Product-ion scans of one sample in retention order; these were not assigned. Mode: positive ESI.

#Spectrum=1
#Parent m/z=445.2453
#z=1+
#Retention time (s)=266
MZ	norm. int.
445.2442	0.71
427.3201	0.11
421.7696	0.04
415.7858	0.50
409.3094	0.04
405.7909	1.00
392.8030	0.04
387.7795	0.13
375.7485	0.05
356.9007	0.70
326.8538	0.22
316.8575	0.39
301.1488	0.05
300.1441	0.20
267.9685	0.08
179.0354	0.19
145.1044	0.09
138.9926	0.18

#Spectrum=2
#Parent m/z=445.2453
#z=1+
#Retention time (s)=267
MZ	norm. int.
429.2026	0.60
427.3785	1.00
417.4560	0.18
413.3643	0.06
409.3662	0.35
403.4921	0.08
399.4086	0.07
387.2525	0.14
385.1952	0.14
381.8381	0.07
371.2820	0.05
357.2093	0.08
341.0501	0.05
333.1893	0.06
325.2817	0.06
303.3115	0.07
265.1697	0.06
237.1007	0.06

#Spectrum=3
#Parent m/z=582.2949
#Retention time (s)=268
MZ	norm. int.
561.6368	0.06
502.4834	0.07
495.1912	1.00
477.2351	0.08
439.1298	0.14
437.0135	0.06
415.7757	0.16
401.2471	0.06
362.0926	0.07
230.1804	0.08
201.8382	0.07

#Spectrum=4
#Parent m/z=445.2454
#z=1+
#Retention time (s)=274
MZ	norm. int.
445.2444	0.69
427.3197	0.08
415.7853	0.43
405.7906	1.00
356.9002	0.50
354.1742	0.07
326.8542	0.15
316.8581	0.36
300.1451	0.16
276.2832	0.08
179.0353	0.17
145.1041	0.15
138.9928	0.17
109.9070	0.08
107.9207	0.07
97.1201	0.06

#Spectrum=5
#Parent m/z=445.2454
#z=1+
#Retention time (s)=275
MZ	norm. int.
429.0440	0.84
427.3589	1.00
426.4055	0.10
409.2431	0.22
402.9909	0.13
401.3326	0.11
385.2055	0.20
381.2957	0.11
367.2943	0.08
357.0973	0.09
341.0674	0.13
331.2054	0.10
329.2923	0.07
257.1247	0.11
213.1596	0.08
197.0470	0.08
191.1149	0.09
139.1159	0.10

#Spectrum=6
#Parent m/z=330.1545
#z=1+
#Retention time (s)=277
MZ	norm. int.
313.1650	0.24
312.2476	0.26
311.3062	0.06
302.9152	0.11
294.3032	0.05
275.1341	0.22
272.2391	0.15
271.1401	0.06
270.0726	0.05
269.3067	0.30
268.2601	0.58
258.2015	0.06
213.0305	0.05
208.2045	0.05
207.1013	1.00
186.0921	0.34
175.0204	0.06
145.1779	0.10

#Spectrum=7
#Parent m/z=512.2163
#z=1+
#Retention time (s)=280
MZ	norm. int.
503.4985	0.05
495.2923	1.00
494.3170	0.21
476.0746	0.07
453.0170	0.06
327.2274	0.14
183.9818	0.05

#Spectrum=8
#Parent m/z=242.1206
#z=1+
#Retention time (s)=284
MZ	norm. int.
225.1870	0.69
224.1433	1.00
214.9397	0.06
205.2253	0.08
193.9983	0.10
191.1913	0.14
183.2071	0.22
182.0901	0.83
171.1034	0.16
165.0915	0.08
155.1380	0.05
154.1238	0.16
147.1255	0.06
108.1095	0.06
106.1295	0.08
102.0857	0.09
99.1255	0.08
80.9121	0.07

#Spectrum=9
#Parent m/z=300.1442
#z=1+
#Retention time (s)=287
MZ	norm. int.
283.2870	1.00
282.2490	0.65
270.7565	0.05
265.0953	0.18
258.9068	0.25
256.2328	0.06
244.2461	0.05
242.1768	0.09
241.0742	0.07
240.2798	0.09
168.0972	0.05
155.0848	0.09
124.0799	0.09

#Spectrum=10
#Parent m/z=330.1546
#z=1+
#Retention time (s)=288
MZ	norm. int.
313.1208	0.14
312.1875	0.23
311.2754	0.15
302.8068	0.17
297.8555	0.04
294.9661	0.06
288.6970	0.04
272.3235	0.09
271.2710	0.06
270.1872	0.06
269.2728	0.13
268.2792	0.41
258.1631	0.05
207.0627	1.00
186.1318	0.31
181.1945	0.04
145.1154	0.10

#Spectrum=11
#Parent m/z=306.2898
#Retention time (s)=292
MZ	norm. int.
297.2571	0.10
289.1573	0.67
288.2217	0.83
278.8351	1.00
270.9820	0.16
270.3303	0.26
269.7019	0.15
264.1449	0.13
248.2227	0.10
243.0958	0.16
209.1529	0.07
208.2230	0.10
207.1621	0.66
172.1040	0.08
150.0382	0.18
125.0964	0.13
122.0560	0.07
121.0626	0.10

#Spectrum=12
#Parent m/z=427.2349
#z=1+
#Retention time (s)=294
MZ	norm. int.
418.3271	0.06
410.2208	0.17
409.1762	0.44
399.7320	0.10
391.2006	0.10
369.1853	0.05
367.0003	0.07
324.1963	0.06
315.1545	0.13
297.1084	0.10
287.2453	0.18
282.2588	0.05
269.0969	1.00
185.0898	0.06
128.9203	0.18

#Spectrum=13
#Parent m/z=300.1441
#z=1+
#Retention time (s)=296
MZ	norm. int.
284.1761	0.10
283.1591	1.00
282.2485	0.76
264.9039	0.18
259.1864	0.07
254.2681	0.23
240.0075	0.07
236.9992	0.11
219.2504	0.08
209.1727	0.05
197.0128	0.06
176.1895	0.05
157.8867	0.09
156.1821	0.05
136.1031	0.09
125.1176	0.11
98.0849	0.10

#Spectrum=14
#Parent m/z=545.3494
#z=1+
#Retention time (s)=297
MZ	norm. int.
486.4506	0.05
405.7900	0.05
377.9854	0.04
377.1966	0.10
371.1541	0.06
351.3566	0.04
277.9520	0.14
227.9250	0.21
142.8869	0.04
97.0838	0.31
96.0805	1.00

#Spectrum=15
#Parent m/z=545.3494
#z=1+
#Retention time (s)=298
MZ	norm. int.
528.1612	0.21
527.3816	1.00
518.0356	0.10
505.0727	0.12
504.1196	0.23
503.4221	0.18
501.3521	0.16
499.3448	0.10
487.3469	0.41
486.0933	0.24
485.0020	0.34
450.2680	0.14
415.3484	0.19
413.0756	0.13
409.2133	0.14
377.3346	0.24
371.2849	0.13
123.0464	0.13

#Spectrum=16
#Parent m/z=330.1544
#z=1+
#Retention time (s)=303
MZ	norm. int.
313.3412	0.25
312.2650	0.22
295.1900	0.07
269.3133	0.17
268.3314	0.42
267.2817	0.04
253.2116	0.05
245.0387	0.04
207.2322	1.00
186.0892	0.26
165.1490	0.04
145.1221	0.10
108.1177	0.04

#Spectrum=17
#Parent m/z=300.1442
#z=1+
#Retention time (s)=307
MZ	norm. int.
284.2152	0.20
283.2420	1.00
282.0508	0.95
244.1303	0.21
241.1570	0.12
236.1949	0.19
228.1883	0.15
226.2756	0.15
222.1388	0.09
212.1740	0.13
210.0723	0.16
206.1556	0.19
166.1895	0.12
163.8945	0.09
127.0247	0.15
125.1062	0.10
123.9867	0.08
83.0904	0.08

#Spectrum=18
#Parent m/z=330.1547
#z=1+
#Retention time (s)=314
MZ	norm. int.
313.2003	0.22
312.1638	0.17
311.3658	0.09
302.9046	0.08
295.2315	0.06
272.1641	0.04
271.2679	0.04
270.3409	0.08
269.2543	0.21
268.1832	0.45
258.1729	0.04
207.0579	1.00
187.1213	0.05
186.0857	0.26
169.0807	0.04
165.0834	0.07
145.0937	0.07
124.0624	0.04

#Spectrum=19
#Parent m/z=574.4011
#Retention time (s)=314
MZ	norm. int.
534.7874	0.17
516.7708	0.06
498.7600	0.05
485.8951	0.24
483.9026	0.06
417.7845	0.56
407.7888	1.00
405.7903	0.08
389.7787	0.07
318.8549	0.08
316.8609	0.04
308.0309	0.04
306.0327	0.12

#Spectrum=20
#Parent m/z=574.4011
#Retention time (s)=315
MZ	norm. int.
565.4609	0.53
557.2658	0.95
556.2935	1.00
555.3519	0.45
547.7769	0.36
547.1610	0.25
539.3008	0.43
538.4134	0.44
532.8243	0.57
529.1679	0.21
516.2829	0.30
515.2762	0.26
513.7283	0.54
488.9424	0.29
487.2747	0.58
460.9807	0.29
253.1317	0.24
235.2297	0.21

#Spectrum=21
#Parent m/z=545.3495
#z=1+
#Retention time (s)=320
MZ	norm. int.
536.8578	0.49
527.3190	1.00
519.0330	0.33
518.0536	0.37
507.9171	0.29
502.4148	0.20
501.5248	0.32
486.8832	0.65
417.4114	0.32
415.2755	0.19
385.1545	0.23
377.1835	0.21
370.7990	0.30
357.3864	0.23
345.2322	0.17
322.3689	0.17
237.1201	0.24
184.0149	0.44

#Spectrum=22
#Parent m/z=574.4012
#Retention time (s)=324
MZ	norm. int.
555.4385	0.05
534.7861	0.12
516.7785	0.06
485.8948	0.22
483.8928	0.08
417.7846	0.44
407.7885	1.00
405.7908	0.08
389.7719	0.05
328.8545	0.04
318.8585	0.06
306.0309	0.11

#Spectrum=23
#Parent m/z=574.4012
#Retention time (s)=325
MZ	norm. int.
565.5508	0.14
557.2656	1.00
556.3597	0.89
555.4313	0.49
547.6829	0.29
539.2880	0.21
538.1743	0.19
537.0356	0.28
529.8811	0.27
516.0742	0.18
515.0356	0.16
514.0756	0.20
487.2230	0.15
454.1228	0.18
388.6803	0.14
375.7428	0.15
306.1162	0.24
165.1660	0.13

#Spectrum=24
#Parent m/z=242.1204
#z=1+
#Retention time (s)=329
MZ	norm. int.
224.9347	0.18
224.0822	1.00
223.1371	0.10
218.9141	0.08
215.0194	0.05
200.9482	0.23
198.2261	0.07
197.1358	0.05
196.2098	0.10
184.1035	0.08
182.0847	0.27
170.1843	0.07
168.1116	0.15
149.1315	0.05
137.9217	0.09
116.1355	0.06
102.0547	0.05
99.1269	0.05

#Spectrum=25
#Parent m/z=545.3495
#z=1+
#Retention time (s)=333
MZ	norm. int.
537.1737	0.07
527.4688	1.00
515.3749	0.07
486.1223	0.11
485.1384	0.33
483.1541	0.11
444.3472	0.08
439.2628	0.08
433.2676	0.11
431.0853	0.14
385.3336	0.07
375.1778	0.12
363.3761	0.19
356.9676	0.10
355.3879	0.11
279.3471	0.12
253.1071	0.08
236.9250	0.10

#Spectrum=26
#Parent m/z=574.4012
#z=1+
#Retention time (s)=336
MZ	norm. int.
537.6176	0.08
534.7918	0.10
524.9133	0.07
485.8979	0.16
433.2713	0.06
417.7838	0.59
409.0746	0.07
407.7892	1.00
405.7898	0.08
399.3171	0.06
389.7779	0.08
352.8662	0.07
332.2684	0.07
318.8547	0.21
139.1091	0.06
138.9936	0.14
123.9101	0.06
92.0835	0.07

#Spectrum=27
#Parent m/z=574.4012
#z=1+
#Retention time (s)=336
MZ	norm. int.
557.4337	0.68
556.4067	1.00
555.4988	0.87
547.7327	0.20
546.6006	0.18
539.3748	0.12
538.4966	0.20
537.4504	0.29
533.1597	0.14
529.8143	0.14
516.3073	0.30
497.3561	0.14
494.9634	0.10
489.2975	0.23
488.3538	0.11
487.2384	0.12
455.3285	0.14
439.8448	0.11

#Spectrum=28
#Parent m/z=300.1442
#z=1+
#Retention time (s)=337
MZ	norm. int.
283.1292	1.00
282.2180	0.68
276.7334	0.07
272.0751	0.16
265.1137	0.17
258.8181	0.11
240.8421	0.12
240.0779	0.16
230.1214	0.08
211.0648	0.05
202.1930	0.05
199.1852	0.04
184.1107	0.08
170.0585	0.08
168.0997	0.13
142.0940	0.08
115.9388	0.05
106.0848	0.08

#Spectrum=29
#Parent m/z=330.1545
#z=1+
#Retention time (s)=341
MZ	norm. int.
330.1573	0.10
313.1535	0.19
312.2219	0.12
311.3618	0.12
302.7345	0.15
295.2459	0.04
272.1870	0.07
271.1655	0.05
269.3275	0.28
268.1529	0.84
258.0723	0.07
254.2091	0.05
229.1630	0.04
207.0257	1.00
206.1435	0.04
185.9807	0.25
145.0749	0.04
123.0287	0.05

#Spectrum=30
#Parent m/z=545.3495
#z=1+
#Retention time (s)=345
MZ	norm. int.
528.5068	0.21
527.3873	1.00
509.6711	0.26
504.4352	0.22
501.3562	0.24
492.8684	0.32
487.3831	0.36
485.2357	0.41
477.2640	0.21
471.2397	0.18
459.6939	0.26
445.2984	0.49
403.1483	0.33
345.2153	0.12
311.2438	0.18
265.7591	0.13
217.1805	0.22
165.1546	0.22

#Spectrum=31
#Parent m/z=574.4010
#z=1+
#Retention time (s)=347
MZ	norm. int.
497.6726	0.09
485.8971	0.20
417.7850	0.42
416.7871	0.14
407.7890	1.00
405.7938	0.18
381.0293	0.09
328.8523	0.17
326.8555	0.12
321.9183	0.09
318.8546	0.26
297.3354	0.10
280.1027	0.08
276.8279	0.09
222.8253	0.08
201.8212	0.09
154.9920	0.08
144.8273	0.08

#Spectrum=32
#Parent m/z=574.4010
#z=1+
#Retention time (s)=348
MZ	norm. int.
557.3513	0.34
556.4045	1.00
555.4582	0.36
542.3284	0.11
539.1770	0.10
538.4202	0.14
537.4368	0.08
533.0291	0.15
516.4977	0.17
515.5273	0.12
514.4335	0.10
511.3610	0.10
498.4220	0.09
487.2663	0.38
472.9342	0.09
459.3171	0.09
431.1817	0.11
343.3000	0.08

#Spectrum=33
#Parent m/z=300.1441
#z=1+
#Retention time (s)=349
MZ	norm. int.
289.0666	0.06
283.0954	0.43
282.2182	1.00
259.1889	0.05
258.0437	0.09
255.2449	0.06
254.2508	0.12
239.9551	0.15
226.1971	0.05
199.0952	0.04
172.0450	0.05
167.9215	0.13
167.0331	0.06
152.0674	0.05
111.9302	0.17
111.1346	0.06
106.0094	0.17

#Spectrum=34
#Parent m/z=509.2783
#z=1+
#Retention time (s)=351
MZ	norm. int.
509.2848	0.67
492.3648	0.05
491.3845	0.39
490.4563	0.11
473.3970	0.05
463.3917	0.04
454.2751	0.07
453.1967	1.00
451.3086	0.06
450.2648	0.05
449.3316	0.18
397.3402	0.04
327.2705	0.04
227.0754	0.06

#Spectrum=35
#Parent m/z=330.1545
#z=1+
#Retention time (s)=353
MZ	norm. int.
313.1536	0.89
312.0880	0.22
311.1291	0.12
302.8422	0.09
289.1129	0.06
272.1796	0.07
271.1494	0.05
269.1433	0.23
268.2091	0.59
267.1639	0.05
259.1071	0.07
258.1293	0.04
254.0554	0.05
207.0365	1.00
185.9855	0.23
169.1264	0.06

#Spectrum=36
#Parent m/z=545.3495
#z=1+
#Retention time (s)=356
MZ	norm. int.
527.3496	1.00
526.4134	0.19
518.0648	0.16
516.4081	0.33
513.0498	0.24
509.6513	0.46
503.2356	0.25
502.2214	0.19
501.4857	0.41
500.4718	0.15
477.0125	0.27
450.7794	0.46
449.1587	0.16
433.3697	0.22
431.4488	0.13
405.1165	0.18
311.2155	0.18
180.1031	0.22

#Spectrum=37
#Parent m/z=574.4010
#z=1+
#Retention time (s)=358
MZ	norm. int.
524.6217	0.15
485.8995	0.27
455.1697	0.22
417.7866	0.28
407.7893	1.00
318.8524	0.22
274.7314	0.16
224.9031	0.17
188.0218	0.18
171.1070	0.18
158.8488	0.17
129.0340	0.16

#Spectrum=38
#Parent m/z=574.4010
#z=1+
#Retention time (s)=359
MZ	norm. int.
557.3769	0.51
556.3960	1.00
555.6007	0.74
554.3794	0.13
542.2874	0.13
539.1785	0.17
538.2321	0.25
532.9875	0.14
527.7815	0.15
514.3327	0.20
511.1741	0.17
488.2715	0.25
487.2419	0.46
459.2549	0.15
455.2155	0.20
444.2144	0.16
431.1565	0.19
399.1497	0.13

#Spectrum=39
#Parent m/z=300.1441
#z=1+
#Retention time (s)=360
MZ	norm. int.
290.7627	0.34
284.3493	0.27
283.2853	1.00
282.1365	0.89
272.2762	0.41
266.2410	0.40
265.2232	0.40
258.0869	0.31
256.1816	0.26
254.2237	0.35
235.0308	0.48
223.1066	0.27
214.7779	0.21
199.0189	0.26
168.0614	0.29
167.1231	0.20
165.1169	0.20
125.0995	0.35

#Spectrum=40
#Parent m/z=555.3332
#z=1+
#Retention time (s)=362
MZ	norm. int.
545.3625	0.49
489.8944	0.51
431.2293	1.00
410.6632	0.46
365.7380	0.55
252.2132	0.48
244.7605	0.47
164.2007	0.48
129.0379	0.47
97.8983	0.44

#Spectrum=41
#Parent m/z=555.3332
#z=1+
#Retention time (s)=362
MZ	norm. int.
546.8755	0.43
538.3555	0.89
537.3398	1.00
536.7008	0.39
520.3704	0.11
519.3134	0.19
514.7879	0.14
497.3166	0.16
495.0721	0.39
487.2298	0.33
477.1078	0.10
441.1797	0.11
425.2589	0.13
383.0902	0.18
365.3495	0.15
359.3008	0.13
313.2926	0.11
221.0021	0.11

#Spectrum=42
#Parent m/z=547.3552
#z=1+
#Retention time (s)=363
MZ	norm. int.
538.2781	0.13
530.3051	0.70
529.2404	1.00
519.6514	0.08
511.2439	0.12
504.0909	0.05
501.3230	0.08
491.1695	0.05
488.3123	0.27
487.2870	0.64
485.9937	0.07
479.1530	0.11
459.4536	0.07
403.2424	0.08
399.3058	0.08
387.2690	0.05
305.2838	0.06
226.9923	0.06

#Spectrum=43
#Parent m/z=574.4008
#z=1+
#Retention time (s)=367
MZ	norm. int.
565.3433	0.14
557.4764	0.14
556.4174	1.00
555.4638	0.34
538.3615	0.33
537.4463	0.12
512.5740	0.12
506.2829	0.16
489.6864	0.15
487.3752	0.64
483.3572	0.15
480.7264	0.21
459.4425	0.12
455.1404	0.29
449.3286	0.19
431.2147	0.29
393.2314	0.12
362.3831	0.13

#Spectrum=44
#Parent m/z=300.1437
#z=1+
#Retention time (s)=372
MZ	norm. int.
284.0164	0.26
283.2119	0.81
282.2021	1.00
272.1799	0.19
268.2091	0.07
258.0022	0.13
255.2351	0.15
254.1395	0.20
240.0984	0.15
237.1656	0.08
211.0965	0.08
206.1961	0.25
197.0945	0.10
183.7876	0.15
169.0395	0.06
168.0328	0.12
137.1689	0.08
130.0963	0.10

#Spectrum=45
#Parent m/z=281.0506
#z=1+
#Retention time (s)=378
MZ	norm. int.
263.2079	1.00
262.2928	0.08
245.2143	0.27
222.9950	0.14
221.0717	0.08
207.0379	0.81
206.0453	0.33
204.9910	0.15
195.2146	0.06
177.1408	0.07
169.0600	0.06
151.0734	0.06
149.9956	0.10
149.0456	0.07
141.0630	0.06
123.0005	0.08
111.1267	0.11
94.9776	0.07

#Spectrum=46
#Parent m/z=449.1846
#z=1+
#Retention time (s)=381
MZ	norm. int.
417.0670	0.30
242.9355	1.00
146.9197	0.10

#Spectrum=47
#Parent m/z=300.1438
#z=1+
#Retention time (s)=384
MZ	norm. int.
284.0880	0.75
283.1451	0.77
282.2516	1.00
259.8879	0.08
259.2813	0.05
254.3037	0.05
240.9422	0.24
239.8937	0.21
236.0318	0.12
209.2581	0.16
207.2130	0.13
180.1605	0.06
179.1562	0.06
167.9751	0.09
167.2115	0.08
161.1153	0.06
151.8385	0.10
106.0735	0.06

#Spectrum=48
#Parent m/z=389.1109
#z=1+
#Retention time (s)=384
MZ	norm. int.
380.9168	0.06
380.2288	0.10
372.3578	0.13
371.3329	1.00
362.2315	0.07
361.4377	0.11
353.2698	0.10
347.2099	0.11
343.3141	0.09
333.1294	0.81
331.1529	0.07
291.1584	0.07
279.0711	0.25
255.1825	0.11
203.1675	0.06
167.0916	0.08
123.0858	0.06
109.0855	0.06

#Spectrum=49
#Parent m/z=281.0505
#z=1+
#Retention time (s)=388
MZ	norm. int.
264.1749	0.05
263.2146	1.00
245.2273	0.40
235.1000	0.09
221.2434	0.21
207.0843	0.43
206.1671	0.24
205.0432	0.23
165.1514	0.05
151.0287	0.08
150.0728	0.04
146.9632	0.05
135.0663	0.04
127.0524	0.05
123.0831	0.08
105.0929	0.04

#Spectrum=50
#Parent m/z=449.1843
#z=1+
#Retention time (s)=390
MZ	norm. int.
417.0570	0.29
242.9538	1.00
164.9182	0.04
146.9278	0.11

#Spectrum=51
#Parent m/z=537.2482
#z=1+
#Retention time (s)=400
MZ	norm. int.
498.8495	0.18
487.2465	0.18
483.0365	0.17
435.1196	0.31
416.0356	0.23
373.1159	0.17
361.2755	0.20
357.3121	0.19
345.9839	0.17
339.2502	1.00
320.1933	0.18
299.0629	0.25
282.0496	0.26
255.1506	0.19
229.9209	0.19
184.0727	0.30
149.0447	0.24
133.0862	0.29

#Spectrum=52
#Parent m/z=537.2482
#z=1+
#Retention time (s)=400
MZ	norm. int.
528.8843	0.16
528.0654	0.77
520.1916	0.40
519.3089	1.00
518.3325	0.19
504.1061	0.10
501.3827	0.26
500.4431	0.07
483.3260	0.08
479.2082	0.39
478.1980	0.08
477.2968	0.21
437.4395	0.08
436.4012	0.12
421.3469	0.07
365.2438	0.07
339.1360	0.23
279.1890	0.07

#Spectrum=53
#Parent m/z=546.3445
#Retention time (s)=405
MZ	norm. int.
529.3350	0.50
528.3344	1.00
527.3476	0.79
186.0436	0.04
185.0756	0.09
184.0282	0.30

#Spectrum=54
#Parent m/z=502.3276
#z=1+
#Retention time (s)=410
MZ	norm. int.
485.3292	0.14
484.2984	0.29
443.2567	1.00
361.2775	0.16

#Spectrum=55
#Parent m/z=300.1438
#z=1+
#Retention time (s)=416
MZ	norm. int.
283.1456	1.00
282.2271	0.73
258.0101	0.26
257.2268	0.06
254.1186	0.29
244.1689	0.07
240.2638	0.18
230.2126	0.28
221.9589	0.06
212.2166	0.05
200.1241	0.04
199.0772	0.06
170.0780	0.06
167.9456	0.10
154.1658	0.06
149.0349	0.08
128.1036	0.17

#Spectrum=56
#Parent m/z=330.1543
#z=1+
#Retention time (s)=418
MZ	norm. int.
313.2733	0.16
312.3308	0.19
311.3188	0.18
301.8943	0.06
289.1681	0.07
272.2066	0.09
271.2542	0.09
270.2394	0.12
269.2821	0.31
268.2736	1.00
258.1343	0.09
207.9670	0.05
207.1168	0.73
186.9705	0.06
186.0380	0.36
183.1842	0.06
145.0590	0.15
137.0510	0.04

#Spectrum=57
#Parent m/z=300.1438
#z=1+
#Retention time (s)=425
MZ	norm. int.
284.1875	0.07
283.0602	1.00
282.1436	0.90
272.1344	0.04
270.9925	0.08
269.2605	0.11
268.1227	0.05
258.9591	0.05
240.0904	0.23
228.1431	0.09
219.2469	0.07
212.1702	0.06
190.0841	0.05
168.8923	0.15
124.0803	0.06
92.9638	0.04

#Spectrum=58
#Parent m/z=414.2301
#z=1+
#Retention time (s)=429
MZ	norm. int.
406.0657	0.07
397.2089	1.00
396.2643	0.60
395.2455	0.69
378.1824	0.08
372.8530	0.17
356.1606	0.06
355.1141	0.14
354.1710	0.16
350.2442	0.09
345.1061	0.18
329.1738	0.13
302.1603	0.14
301.0300	0.50
273.1971	0.07
271.1741	0.06
191.1750	0.07
184.9662	0.08

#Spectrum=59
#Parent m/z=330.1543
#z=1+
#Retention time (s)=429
MZ	norm. int.
313.1886	0.21
312.2295	0.21
311.1972	0.24
289.0456	0.23
272.1891	0.11
271.1916	0.17
270.0773	0.15
269.2712	0.35
268.1458	1.00
258.0654	0.06
256.1344	0.06
255.1163	0.14
254.2401	0.07
207.0684	0.83
197.0890	0.09
186.0800	0.30
165.0631	0.06
145.1149	0.10

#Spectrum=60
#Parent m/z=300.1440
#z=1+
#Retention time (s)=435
MZ	norm. int.
283.2025	0.98
282.2314	1.00
270.3294	0.33
267.8084	0.16
265.0289	0.14
259.1007	0.22
256.3174	0.19
255.2670	0.36
254.1155	0.08
251.1816	0.10
246.2908	0.11
245.1347	0.05
243.0932	0.54
195.1820	0.28
184.0356	0.07
163.2131	0.05
144.0080	0.06
79.0187	0.10

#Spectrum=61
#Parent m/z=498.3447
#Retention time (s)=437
MZ	norm. int.
480.2548	1.00
479.2916	0.36
185.9751	0.30
184.9682	0.42
183.9801	0.96

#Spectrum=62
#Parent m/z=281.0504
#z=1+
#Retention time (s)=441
MZ	norm. int.
265.1094	0.13
264.2843	0.07
263.2119	1.00
246.1322	0.13
245.2755	0.36
235.1858	0.15
219.0099	0.07
207.0194	0.65
206.1026	0.21
205.0546	0.17
169.1720	0.07
167.0895	0.09
165.1270	0.12
163.1060	0.10
149.0315	0.13
130.9953	0.08
124.1536	0.11
123.1173	0.07

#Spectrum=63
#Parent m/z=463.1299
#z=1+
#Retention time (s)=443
MZ	norm. int.
368.4465	0.96
367.9469	0.92
363.3659	0.99
343.9942	1.00
300.2353	1.00
108.8890	0.85
102.8548	0.94
99.8979	0.90

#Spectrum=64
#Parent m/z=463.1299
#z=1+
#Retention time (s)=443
MZ	norm. int.
446.1316	0.15
445.3862	1.00
444.3736	0.32
427.3558	0.19
426.4291	0.12
409.4016	0.06
407.3325	0.06
405.1833	0.14
403.2101	0.26
395.0467	0.09
375.6516	0.06
371.0255	0.09
321.2427	0.09
315.1563	0.06
293.2125	0.05
247.1878	0.06
239.1766	0.06
191.0526	0.06

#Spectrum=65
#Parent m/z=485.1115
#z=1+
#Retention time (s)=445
MZ	norm. int.
475.9773	0.05
467.3633	1.00
466.3367	0.25
458.4395	0.05
449.2549	0.08
448.4048	0.06
444.0565	0.09
426.2499	0.07
425.2143	0.10
423.1584	0.05
398.1004	0.05
397.0168	0.05
385.0847	0.05
361.1718	0.06
337.2346	0.06
299.0650	0.05
263.1024	0.05
146.9538	0.06

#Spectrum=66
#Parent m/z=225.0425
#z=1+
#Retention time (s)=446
MZ	norm. int.
211.0082	0.17
209.0288	1.00
202.0146	0.06
184.0027	0.05
125.0707	0.07

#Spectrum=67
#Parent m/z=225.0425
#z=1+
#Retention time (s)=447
MZ	norm. int.
211.0034	0.20
209.0980	1.00
207.1552	0.20
189.0739	0.05
167.1355	0.04

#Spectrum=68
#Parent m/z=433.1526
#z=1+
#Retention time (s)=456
MZ	norm. int.
415.3835	0.04
377.0672	1.00
335.1596	0.74
321.0479	0.30
279.1002	0.35
271.2022	0.10
244.9959	0.10
223.0985	0.08
215.1260	0.11

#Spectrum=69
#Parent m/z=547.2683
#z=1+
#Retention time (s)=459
MZ	norm. int.
529.3446	0.05
528.3404	0.08
185.0772	0.12
184.0733	1.00
105.1103	0.05
104.1068	0.47

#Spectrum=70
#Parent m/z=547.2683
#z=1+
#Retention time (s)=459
MZ	norm. int.
530.3626	0.15
529.3798	1.00
528.4388	0.52
511.4542	0.13
495.5753	0.05
493.4018	0.05
491.2483	0.08
487.2610	0.08
433.2780	0.09
415.4108	0.05
399.2775	0.06
183.9567	0.23

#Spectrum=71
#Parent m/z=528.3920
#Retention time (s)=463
MZ	norm. int.
506.3867	0.10
506.3566	0.09
377.8464	0.12
360.6736	0.12
313.0687	0.11
184.0735	1.00
112.1403	0.11
104.1067	0.43
103.0607	0.11

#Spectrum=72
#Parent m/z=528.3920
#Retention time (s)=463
MZ	norm. int.
511.4620	1.00
510.2166	0.04
184.0840	0.14

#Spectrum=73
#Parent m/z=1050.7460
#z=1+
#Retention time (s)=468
MZ	norm. int.
529.3991	0.54
522.3556	0.52
511.3886	0.10
504.3453	0.09
184.0732	1.00
104.1068	0.57

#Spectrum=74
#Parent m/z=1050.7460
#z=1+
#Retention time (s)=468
MZ	norm. int.
632.4305	0.20
625.3832	0.23
543.3295	0.06
536.2867	0.06
529.3518	0.97
528.4744	0.04
522.2985	1.00
511.3499	0.17
504.3055	0.17

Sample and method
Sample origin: Homo sapiens
Instrument: LTQ Velos ETD
Sample: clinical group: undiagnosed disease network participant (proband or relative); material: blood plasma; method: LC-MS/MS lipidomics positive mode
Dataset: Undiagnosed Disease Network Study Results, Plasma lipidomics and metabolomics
